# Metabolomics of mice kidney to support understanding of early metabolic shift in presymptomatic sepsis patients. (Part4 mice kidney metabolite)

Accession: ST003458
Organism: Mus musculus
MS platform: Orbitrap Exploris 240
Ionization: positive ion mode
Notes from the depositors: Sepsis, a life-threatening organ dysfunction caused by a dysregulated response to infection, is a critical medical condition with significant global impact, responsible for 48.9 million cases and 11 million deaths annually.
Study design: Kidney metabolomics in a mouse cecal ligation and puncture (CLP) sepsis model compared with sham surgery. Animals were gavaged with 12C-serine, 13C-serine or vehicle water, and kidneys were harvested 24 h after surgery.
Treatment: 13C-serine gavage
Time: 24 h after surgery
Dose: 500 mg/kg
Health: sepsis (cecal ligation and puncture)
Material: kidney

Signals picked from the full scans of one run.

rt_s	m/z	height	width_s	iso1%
412	490.767	3.9e5	3	52
412	812.082	3.9e5	3	103
412	109.101	3.8e5	9	-
412	706.839	2.8e5	3	-
412	439.253	2.8e5	3	-
412	734.408	2.4e5	5	-
412	908.501	2.3e5	3	-
412	261.160	2.1e5	5	-
412	548.328	2.0e5	3	-
412	795.194	2.0e5	3	-
413	86.096	9.2e5	6	-
413	132.102	8.8e5	5	-
413	652.413	6.7e5	3	-
413	387.297	6.4e5	3	-
413	773.405	5.8e5	3	102
413	781.324	4.6e5	3	-
413	781.102	4.4e5	3	103
413	413.276	3.9e5	4	-
413	523.350	2.7e5	3	-
413	409.279	2.2e5	3	-
413	833.123	2.2e5	4	-
413	795.440	2.1e5	6	-
413	766.429	1.7e5	3	-
413	580.305	1.6e5	3	-
414	571.319	8.0e5	3	-
414	761.089	7.5e5	3	114
414	571.069	5.7e5	3	71
414	781.213	4.7e5	3	88
414	373.245	3.8e5	5	-
414	703.393	3.6e5	3	-
414	703.191	3.4e5	3	-
414	878.864	3.0e5	3	-
414	695.371	3.0e5	3	-
414	732.938	2.9e5	3	-
414	703.293	2.7e5	3	-
414	733.187	2.4e5	3	-
414	364.223	2.4e5	3	-
414	494.238	1.6e5	3	-
414	200.128	1.4e6	3	-
414	708.716	1.1e6	3	120
